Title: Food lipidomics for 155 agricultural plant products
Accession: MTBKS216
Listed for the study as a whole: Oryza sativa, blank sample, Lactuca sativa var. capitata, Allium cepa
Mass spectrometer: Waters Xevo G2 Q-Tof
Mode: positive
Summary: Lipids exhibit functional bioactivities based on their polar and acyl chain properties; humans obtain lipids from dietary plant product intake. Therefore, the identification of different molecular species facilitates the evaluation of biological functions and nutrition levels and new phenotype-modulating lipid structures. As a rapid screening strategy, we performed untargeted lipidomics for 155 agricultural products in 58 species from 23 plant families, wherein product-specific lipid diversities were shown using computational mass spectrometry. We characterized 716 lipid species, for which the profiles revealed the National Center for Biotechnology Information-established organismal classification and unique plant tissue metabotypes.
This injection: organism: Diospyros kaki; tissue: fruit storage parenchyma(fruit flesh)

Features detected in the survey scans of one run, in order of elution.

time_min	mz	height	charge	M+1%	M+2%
5.77	155.120	2.8e2	-	-	-
5.77	836.615	2.4e2	-	-	-
5.77	779.627	2.3e2	-	-	-
5.77	198.162	2.5e2	-	-	-
5.77	1051.730	2.9e2	-	-	-
5.77	199.171	2.6e2	-	-	-
5.78	760.573	6.9e2	-	-	-
5.78	149.024	5.5e2	-	-	-
5.78	439.371	4.8e2	-	-	-
5.78	782.563	4.3e2	-	-	-
5.78	167.037	3.6e2	-	-	-
5.78	931.784	3.2e2	-	-	-
5.78	129.106	2.8e2	-	-	-
5.78	392.289	2.5e2	-	-	-
5.78	427.375	4.4e2	-	-	-
5.78	279.161	3.8e2	-	-	-
5.78	551.440	2.8e2	-	-	-
5.78	171.140	2.6e2	-	-	-
5.79	874.682	6.6e2	-	-	-
5.79	190.959	7.5e2	-	-	-
5.79	170.129	7.4e2	-	-	-
5.79	552.433	6.2e2	-	-	-
5.79	837.626	5.2e2	-	-	-
5.79	279.155	4.5e2	-	-	-
5.79	777.629	2.6e2	-	-	-
5.80	827.648	7.6e2	-	-	-
5.80	810.603	3.3e2	-	-	-
5.80	858.709	2.5e2	-	-	-
5.80	787.602	5.1e2	-	-	-
5.80	874.764	3.2e2	-	-	-
5.80	688.476	2.6e2	-	-	-
5.80	756.571	2.5e2	-	-	-
5.80	1052.731	2.5e2	-	-	-
5.80	760.584	8.0e2	-	-	-
5.80	1046.757	2.6e2	-	-	-
5.80	301.212	2.5e2	-	-	-
5.81	158.151	2.8e2	-	-	-
5.81	811.631	6.4e2	-	-	-
5.81	837.647	4.9e2	-	-	-
5.81	111.092	3.4e2	-	-	-
5.81	817.621	2.9e2	-	-	-
5.81	836.596	2.9e2	-	-	-
5.81	761.578	2.7e2	-	-	-
5.82	851.611	3.8e2	-	-	-
5.82	1034.778	3.3e2	-	-	-
5.82	338.342	3.2e2	-	-	-
5.82	188.957	6.8e2	-	-	-
5.82	114.091	4.5e2	-	-	-
5.82	854.694	3.6e2	-	-	-
5.82	688.500	3.1e2	-	-	-
5.82	756.538	2.3e2	-	-	-
5.82	399.272	2.3e2	-	-	-
5.83	118.085	4.6e2	-	-	-
5.83	183.150	4.6e2	-	-	-
5.83	338.348	4.0e2	-	-	-
5.83	690.499	2.9e2	-	-	-
5.83	692.657	2.3e2	-	-	-
5.83	397.380	7.8e2	-	-	-
5.83	855.690	3.9e2	-	-	-
5.83	552.445	5.3e2	-	-	-
5.83	844.695	3.3e2	1	65	-
5.84	397.387	6.1e2	-	-	-
5.84	188.959	6.2e2	-	-	-
5.84	842.663	5.9e2	-	-	-
5.84	900.701	3.7e2	-	-	-
5.84	114.092	3.6e2	-	-	-
5.84	815.635	3.2e2	-	-	-
5.84	814.632	3.0e2	-	-	-
5.84	795.618	2.8e2	-	-	-
5.84	125.109	2.8e2	-	-	-
5.85	854.680	5.5e2	-	-	-
5.85	810.609	4.1e2	-	-	-
5.85	301.220	2.9e2	-	-	-
5.85	693.658	2.3e2	-	-	-
5.85	795.635	4.7e2	-	-	-
5.86	169.132	7.6e2	-	-	-
5.86	832.683	5.3e2	-	-	-
5.86	137.107	3.7e2	-	-	-
5.87	758.571	4.0e2	-	-	-
5.87	779.622	3.9e2	-	-	-
5.87	654.640	3.2e2	-	-	-
5.87	338.336	3.0e2	-	-	-
5.87	822.650	2.4e2	-	-	-
5.87	824.608	3.4e2	-	-	-
5.87	788.604	2.5e2	-	-	-
5.87	392.290	4.2e2	-	-	-
5.87	553.430	3.7e2	-	-	-
5.87	842.661	2.7e2	-	-	-
5.88	641.583	5.8e2	-	-	-
5.88	518.313	5.2e2	-	-	-
5.88	760.579	4.6e2	-	-	-
5.88	552.423	4.1e2	-	-	-
5.88	199.164	3.7e2	-	-	-
5.88	783.573	3.5e2	-	-	-
5.88	838.632	3.4e2	-	-	-
5.88	856.738	3.5e2	-	-	-
5.88	682.630	2.9e2	-	-	-
5.88	805.635	2.7e2	-	-	-
5.89	786.596	6.9e2	-	-	-
5.89	830.659	6.4e2	-	-	-
5.89	685.638	3.9e2	-	-	-
5.89	279.165	3.1e2	-	-	-
5.89	794.613	2.5e2	-	-	-
5.89	142.127	2.4e2	-	-	-
5.89	129.114	2.3e2	-	-	-
5.89	142.124	4.3e2	-	-	-
5.89	338.342	3.5e2	-	-	-
5.90	824.623	6.5e2	-	-	-
5.90	756.538	3.7e2	-	-	-
5.90	279.160	3.6e2	-	-	-
5.90	842.674	2.6e2	-	-	-
5.90	128.108	4.9e2	-	-	-
5.90	667.659	4.2e2	-	-	-
5.90	450.354	3.1e2	-	-	-
5.90	786.636	3.1e2	-	-	-
5.90	1003.759	2.6e2	-	-	-
5.90	128.112	5.8e2	-	-	-
5.90	786.611	5.6e2	-	-	-
5.90	167.035	3.5e2	-	-	-
5.90	129.103	3.1e2	-	-	-
5.90	149.018	3.0e2	-	-	-
5.91	760.224	7.7e2	-	-	-
5.91	149.024	7.1e2	-	-	-
5.91	552.434	4.0e2	-	-	-
5.91	137.109	2.8e2	-	-	-
5.91	787.603	3.3e2	-	-	-
5.91	813.606	2.8e2	-	-	-
5.92	125.106	2.7e2	-	-	-
5.92	688.480	4.0e2	-	-	-
5.93	811.622	6.6e2	-	-	-
5.93	836.645	5.4e2	-	-	-
5.93	812.639	5.1e2	-	-	-
5.93	823.640	3.3e2	-	-	-
5.93	155.120	2.3e2	-	-	-
5.93	803.612	7.3e2	-	-	-
5.93	640.574	6.4e2	-	-	-
5.93	868.689	4.2e2	-	-	-
5.93	392.284	4.1e2	-	-	-
5.93	552.444	4.0e2	-	-	-
5.93	183.149	3.5e2	-	-	-
5.93	756.568	2.6e2	-	-	-
5.93	714.512	2.3e2	-	-	-
5.94	761.203	2.7e2	-	-	-
5.94	837.653	2.5e2	-	-	-
5.94	830.668	7.6e2	-	-	-
5.94	824.631	3.4e2	-	-	-
5.94	125.109	3.4e2	-	-	-
5.94	877.627	3.2e2	-	-	-
5.94	930.741	3.0e2	-	-	-
5.95	868.682	5.3e2	-	-	-
5.95	338.341	3.3e2	-	-	-
5.95	885.740	2.6e2	-	-	-
5.95	519.311	8.1e2	-	-	-
5.95	151.123	4.9e2	-	-	-
5.95	812.655	3.9e2	-	-	-
5.95	301.214	3.9e2	-	-	-
5.95	612.488	3.3e2	-	-	-
5.95	171.136	2.3e2	-	-	-
5.96	899.762	3.0e2	-	-	-
5.96	518.310	2.6e2	-	-	-
5.96	553.450	2.4e2	-	-	-
5.96	427.382	6.0e2	-	-	-
5.96	756.547	3.7e2	-	-	-
5.96	111.093	3.5e2	-	-	-
5.96	845.698	3.1e2	-	-	-
5.97	125.105	2.7e2	-	-	-
5.97	219.176	2.6e2	-	-	-
5.97	898.749	6.4e2	-	-	-
5.97	183.148	5.0e2	-	-	-
5.97	552.427	3.3e2	-	-	-
5.97	871.706	2.6e2	-	-	-
5.98	884.746	4.4e2	-	-	-
5.98	926.742	2.9e2	1	75	-
5.98	553.432	2.8e2	-	-	-
5.98	787.586	2.5e2	-	-	-
5.98	793.612	2.3e2	-	-	-
5.98	114.088	2.3e2	-	-	-
5.98	171.149	7.9e2	-	-	-
5.99	199.166	2.6e2	-	-	-
5.99	859.710	2.5e2	-	-	-
5.99	823.659	2.4e2	-	-	-
5.99	279.158	4.1e2	-	-	-
5.99	758.558	4.1e2	-	-	-
5.99	688.495	4.1e2	-	-	-
5.99	301.212	3.5e2	-	-	-
5.99	795.628	3.4e2	-	-	-
5.99	784.553	2.9e2	-	-	-
5.99	792.678	2.6e2	-	-	-
6.00	139.121	2.6e2	-	-	-
6.00	839.658	5.7e2	-	-	-
6.00	151.127	3.1e2	-	-	-
6.00	803.614	2.4e2	1	34	-
6.00	732.569	2.6e2	-	-	-
6.00	841.671	2.5e2	-	-	-
6.01	128.109	6.8e2	-	-	-
6.01	301.222	2.6e2	-	-	-
6.02	147.935	5.8e2	-	-	-
6.02	844.686	5.7e2	-	-	-
6.02	436.337	3.8e2	-	-	-
6.02	552.438	3.3e2	-	-	-
6.02	392.282	3.2e2	-	-	-
6.02	782.553	2.8e2	-	-	-
6.02	553.451	2.5e2	-	-	-
6.02	838.646	5.8e2	-	-	-
6.02	886.720	4.9e2	-	-	-
6.02	780.615	3.4e2	-	-	-
6.03	840.650	5.0e2	1	67	-
6.03	700.250	4.8e2	-	-	-
6.03	714.499	2.5e2	-	-	-
6.03	845.676	4.1e2	-	-	-
6.03	868.688	3.4e2	1	55	-
6.03	183.152	3.3e2	-	-	-
6.03	859.722	2.8e2	-	-	-
6.03	156.116	2.4e2	-	-	-
6.04	844.703	8.2e2	-	-	-
6.04	137.111	4.3e2	-	-	-
6.04	139.126	2.9e2	-	-	-
6.04	802.629	2.8e2	-	-	-
6.04	794.626	2.7e2	1	80	-
6.04	207.159	2.4e2	-	-	-
6.05	782.564	3.5e2	-	-	-
6.05	760.567	2.9e2	-	-	-
6.05	701.253	2.6e2	-	-	-
6.05	183.141	2.5e2	-	-	-
6.05	142.121	5.3e2	-	-	-
6.05	777.628	4.2e2	-	-	-
6.05	251.184	2.9e2	-	-	-
6.06	786.612	5.3e2	-	-	-
6.06	828.649	4.3e2	-	-	-
6.06	779.634	3.9e2	-	-	-
6.06	139.120	3.7e2	-	-	-
6.06	813.633	2.5e2	-	-	-
6.06	901.735	2.4e2	-	-	-
6.06	756.550	4.0e2	-	-	-
6.06	872.732	2.4e2	-	-	-
6.07	169.133	8.2e2	-	-	-
6.07	338.343	5.1e2	-	-	-
6.07	1048.794	4.4e2	-	-	-
6.07	832.679	4.0e2	-	-	-
6.07	199.176	2.7e2	-	-	-
6.07	147.934	5.1e2	-	-	-
6.07	811.624	4.2e2	-	-	-
6.07	700.259	7.5e2	-	-	-
6.08	835.647	5.3e2	-	-	-
6.08	183.146	3.1e2	-	-	-
6.08	838.638	6.1e2	-	-	-
6.08	1049.786	4.5e2	-	-	-
6.08	427.380	4.1e2	-	-	-
6.08	155.117	3.2e2	-	-	-
6.08	151.124	2.9e2	-	-	-
6.08	237.175	2.6e2	-	-	-
6.08	846.688	2.3e2	-	-	-
6.09	857.670	3.9e2	-	-	-
6.09	818.667	2.6e2	-	-	-
6.09	761.577	2.3e2	-	-	-
6.10	668.660	6.2e2	-	-	-
6.10	392.289	6.0e2	-	-	-
6.11	171.152	4.8e2	-	-	-
6.11	279.161	4.4e2	-	-	-
6.11	392.297	4.0e2	-	-	-
6.11	845.672	3.6e2	-	-	-
6.11	395.364	2.8e2	-	-	-
6.11	207.157	2.7e2	-	-	-
6.11	188.959	7.8e2	-	-	-
6.11	817.645	7.3e2	-	-	-
6.11	898.739	3.3e2	-	-	-
6.12	118.087	3.9e2	-	-	-
6.12	699.660	3.4e2	-	-	-
6.12	128.109	2.4e2	-	-	-
6.12	861.651	6.7e2	-	-	-
6.12	871.727	3.9e2	-	-	-
6.13	845.697	4.5e2	1	76	-
6.13	669.649	4.0e2	-	-	-
6.13	899.755	3.4e2	-	-	-
6.13	428.381	2.3e2	-	-	-
6.13	1048.790	3.8e2	-	-	-
6.13	862.641	2.7e2	-	-	-
6.14	125.109	3.7e2	-	-	-
6.14	889.723	4.2e2	-	-	-
6.14	199.171	3.2e2	-	-	-
6.14	782.570	2.8e2	-	-	-
6.14	217.105	2.5e2	-	-	-
6.15	517.289	3.2e2	-	-	-
6.15	427.373	5.1e2	-	-	-
6.15	690.511	4.8e2	-	-	-
6.15	155.114	2.3e2	-	-	-
6.15	872.581	8.3e2	-	-	-
6.15	840.656	4.3e2	-	-	-
6.15	861.736	3.7e2	-	-	-
6.15	853.611	3.2e2	-	-	-
6.15	830.674	3.1e2	-	-	-
6.15	906.729	2.4e2	-	-	-
6.16	1023.792	4.8e2	-	-	-
6.16	903.747	3.0e2	-	-	-
6.17	787.599	4.9e2	-	-	-
6.18	680.653	7.0e2	-	-	-
6.18	847.721	4.9e2	-	-	-
6.18	795.633	4.2e2	-	-	-
6.18	875.757	4.2e2	-	-	-
6.18	821.676	2.7e2	-	-	-
6.18	207.165	2.6e2	-	-	-
6.19	710.673	5.5e2	-	-	-
6.19	853.633	5.1e2	-	-	-
6.19	835.724	5.0e2	-	-	-
6.19	114.094	3.9e2	-	-	-
6.19	714.500	3.2e2	-	-	-
6.19	402.288	2.5e2	-	-	-
6.20	149.019	6.6e2	-	-	-
6.21	1049.814	8.1e2	-	-	-
6.21	681.661	3.3e2	-	-	-
6.21	142.123	2.8e2	-	-	-
6.21	170.124	5.4e2	-	-	-
6.21	782.586	2.9e2	-	-	-
6.21	862.759	2.7e2	-	-	-
6.23	887.758	4.6e2	-	-	-
6.23	902.755	4.3e2	-	-	-
6.23	756.548	3.3e2	-	-	-
6.23	758.567	3.2e2	-	-	-
6.24	879.640	6.9e2	1	62	-
6.24	760.583	4.5e2	-	-	-
6.24	862.697	3.9e2	-	-	-
6.24	439.359	3.7e2	-	-	-
6.25	871.567	5.3e2	-	-	-
6.25	786.592	5.0e2	-	-	-
6.25	183.149	4.3e2	-	-	-
6.25	199.169	3.9e2	-	-	-
6.25	428.301	3.8e2	-	-	-
6.25	844.675	3.5e2	-	-	-
6.26	929.758	7.2e2	1	19	-
6.26	279.158	4.3e2	-	-	-
6.26	932.768	3.2e2	-	-	-
6.26	338.343	3.1e2	-	-	-
6.26	824.680	3.0e2	-	-	-
6.26	946.760	2.6e2	-	-	-
6.27	872.738	8.1e2	1	63	-
6.27	692.618	5.9e2	-	-	-
6.27	693.628	5.2e2	-	-	-
6.27	928.741	3.1e2	-	-	-
6.27	714.504	2.4e2	-	-	-
6.27	886.758	7.0e2	-	-	-
6.27	111.091	4.3e2	-	-	-
6.28	169.136	6.0e2	-	-	-
6.28	129.103	2.9e2	-	-	-
6.29	392.290	5.4e2	-	-	-
6.29	872.722	4.4e2	-	-	-
6.29	761.584	4.1e2	-	-	-
6.29	125.106	3.0e2	-	-	-
6.30	756.551	3.2e2	-	-	-
6.30	794.619	3.1e2	-	-	-
6.30	151.125	2.7e2	-	-	-
6.30	392.299	2.6e2	-	-	-
6.31	879.640	3.9e2	-	-	-
6.31	712.684	2.8e2	-	-	-
6.31	183.153	2.8e2	-	-	-
6.32	114.093	6.1e2	-	-	-
6.32	795.624	5.0e2	-	-	-
6.32	171.146	4.2e2	-	-	-
6.32	914.743	2.3e2	-	-	-
6.32	872.582	5.4e2	-	-	-
6.32	760.594	2.6e2	-	-	-
6.32	840.649	2.6e2	-	-	-
6.32	554.449	4.3e2	-	-	-
6.32	219.174	4.2e2	-	-	-
6.32	167.037	3.1e2	-	-	-
6.34	169.128	6.7e2	-	-	-
6.34	581.475	5.9e2	-	-	-
6.34	128.101	3.5e2	-	-	-
6.35	183.150	6.9e2	-	-	-
6.35	871.564	6.8e2	-	-	-
6.35	1024.815	4.1e2	-	-	-
6.35	1025.804	2.3e2	-	-	-
6.36	129.103	4.5e2	-	-	-
6.36	582.470	2.4e2	-	-	-
6.36	796.643	2.8e2	-	-	-
6.36	170.131	6.9e2	-	-	-
6.36	392.285	3.4e2	-	-	-
6.36	783.573	3.4e2	-	-	-
6.37	760.579	3.2e2	-	-	-
6.37	151.120	2.5e2	-	-	-
6.37	787.615	2.5e2	-	-	-
6.37	155.120	2.3e2	-	-	-
6.37	171.150	7.5e2	-	-	-
6.37	794.632	5.4e2	-	-	-
6.38	552.438	6.9e2	-	-	-
6.38	554.440	5.0e2	-	-	-
6.38	756.547	2.4e2	-	-	-
6.38	758.548	2.9e2	-	-	-
6.38	139.118	2.6e2	-	-	-
6.39	831.654	6.1e2	-	-	-
6.39	167.034	3.5e2	-	-	-
6.39	1025.811	4.7e2	-	-	-
6.40	111.093	3.6e2	-	-	-
6.41	670.635	4.1e2	-	-	-
6.41	190.962	4.3e2	-	-	-
6.41	128.110	4.0e2	-	-	-
6.41	846.709	3.8e2	-	-	-
6.41	853.678	2.7e2	-	-	-
6.41	834.238	6.1e2	-	-	-
6.41	151.125	4.2e2	-	-	-
6.41	786.614	3.0e2	-	-	-
